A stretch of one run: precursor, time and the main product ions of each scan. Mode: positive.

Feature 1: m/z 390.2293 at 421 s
mzs: [373.1922, 307.1161, 372.2618, 187.1613, 206.0455, 185.1585, 345.0996, 260.1562, 263.2324, 373.8429, 327.2482]
intensities: [1000, 795, 263, 109, 83, 83, 68, 68, 67, 57, 45]

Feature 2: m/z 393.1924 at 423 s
mzs: [375.1653, 376.2014, 240.0178, 294.2244, 330.2517, 348.2415, 357.1905, 216.1210, 215.1063, 335.1114, 171.1936, 358.1744, 337.0336, 292.2856, 276.2101]
intensities: [1000, 580, 434, 134, 130, 128, 111, 81, 71, 70, 52, 50, 47, 44, 44]

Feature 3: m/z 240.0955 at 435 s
mzs: [222.0402, 209.0153, 221.0666, 223.0157]
intensities: [1000, 327, 160, 50]

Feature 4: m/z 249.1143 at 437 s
mzs: [231.1692, 207.1368, 220.1779, 213.2630, 176.1669, 232.2932, 121.1522, 109.0902, 123.0250, 141.0817, 130.0203, 163.0714, 139.0903, 175.1498, 191.1555, 133.1409, 221.2044, 155.0314, 208.0559, 125.0061, 130.9996, 167.0892]
intensities: [1000, 385, 290, 253, 182, 176, 154, 142, 133, 84, 80, 73, 69, 68, 64, 60, 60, 57, 57, 55, 51, 50]

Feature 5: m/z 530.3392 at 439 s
mzs: [221.0600, 513.3649, 512.3259, 440.3831, 222.0573, 494.2166, 485.2904, 414.0382, 359.2650, 444.8737, 473.0583, 467.4042, 341.2185, 495.3458, 449.4078, 453.5529]
intensities: [1000, 326, 216, 101, 97, 89, 87, 80, 76, 62, 52, 49, 46, 44, 43, 41]

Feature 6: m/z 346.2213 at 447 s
mzs: [301.0647, 113.0098, 328.3154, 329.2088, 200.1211]
intensities: [1000, 730, 95, 53, 40]

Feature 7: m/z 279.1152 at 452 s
mzs: [261.1816, 262.2409, 148.0586, 205.1353, 243.0913, 115.9660, 148.9773, 247.0705, 223.2198, 222.1095, 163.1909, 137.0844, 167.0670, 151.1665, 233.1613, 244.1520]
intensities: [1000, 335, 191, 184, 139, 91, 75, 70, 68, 66, 63, 50, 49, 48, 45, 40]

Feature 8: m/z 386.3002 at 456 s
mzs: [341.1346, 323.1891, 276.2039, 368.3836, 369.2303, 328.2926, 350.1370, 294.2621, 309.3012, 275.2138, 326.1864, 342.2308, 327.4015, 305.2092, 313.2200, 260.1587, 324.2757, 354.3882, 332.2595, 270.2415, 172.1749, 329.0355]
intensities: [1000, 929, 794, 790, 308, 307, 266, 194, 124, 109, 104, 97, 83, 78, 72, 71, 69, 64, 58, 58, 56, 40]

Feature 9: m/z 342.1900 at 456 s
mzs: [325.9852, 259.0476, 326.9852, 260.0415, 128.9529, 258.0398, 95.0854, 300.3613, 114.0694, 166.8827, 183.8362, 131.9885]
intensities: [1000, 795, 467, 422, 421, 288, 246, 194, 176, 156, 153, 144]

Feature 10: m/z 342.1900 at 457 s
mzs: [324.2390, 297.1540, 325.1321, 268.2437, 281.1600, 212.2061, 306.8255, 298.9375, 308.2386, 210.0202, 296.3084, 259.0017, 292.3066, 326.0236, 286.2235, 111.0964, 257.9413, 282.1171, 240.1518, 295.2365, 283.2599, 284.1374]
intensities: [1000, 678, 609, 169, 165, 163, 160, 142, 132, 130, 126, 101, 93, 83, 78, 71, 71, 70, 70, 62, 62, 61]

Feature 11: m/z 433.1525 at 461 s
mzs: [320.9279, 322.9809, 377.0975, 279.1699, 415.2749, 319.0072, 244.9685, 223.1118, 335.1798, 210.9148, 215.1617, 208.9516, 416.4072, 321.7773]
intensities: [1000, 572, 560, 196, 113, 101, 96, 81, 79, 78, 62, 52, 43, 41]

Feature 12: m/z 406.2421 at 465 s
mzs: [343.2944, 361.2232, 389.2094, 276.1427, 388.1490, 323.1974, 321.1055, 187.1746, 374.3065, 208.0944, 346.0602, 182.1469, 294.3279, 362.2101, 199.1792]
intensities: [1000, 872, 737, 453, 431, 277, 60, 57, 53, 51, 50, 47, 43, 43, 41]

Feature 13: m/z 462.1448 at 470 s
mzs: [445.1471, 417.2896, 444.3689, 416.3185]
intensities: [1000, 134, 104, 51]

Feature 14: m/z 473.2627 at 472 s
mzs: [455.3716, 456.1219, 428.3114, 415.3793, 437.3462, 445.9547, 457.1177, 438.4798, 417.3731, 266.2030, 195.2195, 373.1409, 467.7483, 362.7012, 313.2310, 265.1758, 428.9292, 221.1361, 249.0409, 144.9185, 385.4434, 139.1200]
intensities: [1000, 514, 388, 311, 252, 225, 212, 201, 188, 163, 162, 154, 133, 96, 90, 81, 79, 76, 75, 73, 73, 71]

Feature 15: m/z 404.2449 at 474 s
mzs: [387.2339, 359.2937, 321.1630, 341.2798, 386.3272, 206.1366, 199.1759, 201.2518, 182.2030, 140.0101, 265.2354]
intensities: [1000, 733, 574, 173, 142, 109, 101, 79, 59, 54, 45]

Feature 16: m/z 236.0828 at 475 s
mzs: [218.1484, 219.2142, 208.0840, 201.1212, 194.9838, 166.1560, 109.1028, 204.9963, 204.1352, 194.0066, 178.9585, 148.0266, 158.9657, 162.0758, 152.1824, 150.9566, 177.1743, 193.1111]
intensities: [1000, 754, 684, 627, 430, 303, 259, 225, 199, 199, 199, 189, 151, 129, 115, 112, 103, 62]

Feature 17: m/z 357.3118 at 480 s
mzs: [287.0059, 285.0088, 286.0090, 268.9950, 288.0062, 115.0387]
intensities: [1000, 251, 151, 60, 52, 41]

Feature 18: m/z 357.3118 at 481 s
mzs: [312.2154, 294.1844, 172.0791, 268.9535, 245.1858, 339.2611, 212.1292, 268.1190, 266.9606, 133.0347, 340.2546, 269.9923]
intensities: [1000, 360, 301, 284, 192, 176, 125, 93, 76, 58, 56, 55]

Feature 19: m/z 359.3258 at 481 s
mzs: [128.9533, 289.0034, 193.1212, 287.0063, 240.2324, 277.2151, 277.1273, 288.0049, 211.1330, 342.1849, 276.1338, 343.1742, 200.1427, 210.1481, 293.2130, 139.1108, 121.1018, 96.9590, 137.0950, 222.1516, 314.1742, 155.9028]
intensities: [1000, 767, 673, 555, 405, 400, 352, 306, 302, 255, 252, 244, 243, 206, 170, 144, 128, 117, 115, 110, 106, 106]

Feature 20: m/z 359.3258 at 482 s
mzs: [314.2048, 296.3040, 341.3151, 210.1759, 342.2021, 185.0572, 278.2040, 240.2781, 294.0297, 314.9827, 299.3543]
intensities: [1000, 471, 373, 184, 154, 137, 132, 82, 71, 67, 61]

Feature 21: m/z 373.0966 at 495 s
mzs: [357.0661, 287.0057, 116.0525, 285.0087, 356.1757, 286.0093, 187.0959, 206.0724, 290.1299, 355.1892, 268.9942]
intensities: [1000, 662, 246, 150, 99, 91, 75, 64, 62, 44, 41]

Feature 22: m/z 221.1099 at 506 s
mzs: [203.2010, 165.0930, 160.8749, 179.1610, 193.0117, 175.1939, 133.1513, 129.0555, 149.0943, 155.9381, 163.0808, 186.0456, 117.1113]
intensities: [1000, 334, 294, 223, 183, 140, 109, 108, 107, 94, 74, 68, 44]

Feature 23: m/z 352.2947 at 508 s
mzs: [334.1747, 128.9531, 282.1586, 270.2423, 121.0880, 147.9566, 93.0326]
intensities: [1000, 446, 246, 205, 91, 85, 80]

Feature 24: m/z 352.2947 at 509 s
mzs: [334.2126, 238.0430, 294.1630, 335.2502, 282.2833, 316.2172, 275.1272, 270.2238, 250.1674, 194.0912, 289.2476, 249.1965, 231.1326, 203.2614, 239.1812, 165.0210, 222.1664]
intensities: [1000, 257, 224, 208, 118, 102, 100, 84, 67, 60, 55, 54, 47, 44, 43, 42, 40]

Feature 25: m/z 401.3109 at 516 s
mzs: [383.3294, 179.0609, 236.0830, 268.0553, 128.9530, 365.3203, 207.0564, 195.0625, 125.0153, 100.0759, 175.1113, 384.1649, 304.0879, 364.3848, 243.1722, 267.1313, 213.1813, 166.9214, 235.9079, 328.9648, 394.3589]
intensities: [1000, 587, 456, 453, 412, 385, 300, 224, 217, 201, 185, 184, 138, 138, 135, 125, 120, 114, 113, 113, 108]

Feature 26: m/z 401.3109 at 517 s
mzs: [383.2769, 236.0901, 365.2796, 384.3363, 195.0465, 356.3112, 300.0136, 268.0930, 229.1250, 341.0410, 315.9597, 257.2552, 177.0766, 271.1550, 338.2830, 296.2401, 312.2582, 369.3014, 357.0605, 207.0759, 247.0783, 309.2008]
intensities: [1000, 484, 318, 272, 256, 165, 124, 112, 104, 99, 79, 59, 58, 55, 54, 54, 54, 52, 50, 49, 49, 48]

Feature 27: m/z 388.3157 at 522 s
mzs: [332.1330, 331.1297, 175.0148, 276.0707, 176.0182, 275.0677, 232.0801, 231.0774]
intensities: [1000, 243, 108, 62, 53, 44, 42, 41]

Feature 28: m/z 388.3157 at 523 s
mzs: [332.1000, 343.1584, 331.1187, 278.2646, 296.2583, 163.0956]
intensities: [1000, 599, 223, 189, 166, 43]

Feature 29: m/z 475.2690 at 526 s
mzs: [457.2632, 430.1048, 457.9987, 417.1964, 431.0237, 439.6786, 387.2314, 440.2810, 195.1825, 223.9850, 279.2816, 285.1421, 390.0787, 415.2220, 312.8667, 419.3554, 303.1330, 358.2660, 221.0628, 412.1218, 412.9827, 392.4419]
intensities: [1000, 340, 266, 253, 236, 173, 141, 104, 99, 90, 87, 80, 77, 76, 72, 72, 71, 69, 68, 65, 62, 62]

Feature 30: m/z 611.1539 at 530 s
mzs: [555.1434, 356.0225, 355.0801]
intensities: [1000, 191, 146]

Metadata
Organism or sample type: Mus musculus
MS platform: LTQ Orbitrap Velos
Study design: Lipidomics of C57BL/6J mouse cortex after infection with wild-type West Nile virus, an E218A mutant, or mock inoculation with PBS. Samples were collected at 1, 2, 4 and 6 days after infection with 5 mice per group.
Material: brain cortex
Time: 2 days
Extract: MPLEx chloroform/methanol, lipid phase
Treatment: mock (PBS)
Strain: C57BL/6J
Method: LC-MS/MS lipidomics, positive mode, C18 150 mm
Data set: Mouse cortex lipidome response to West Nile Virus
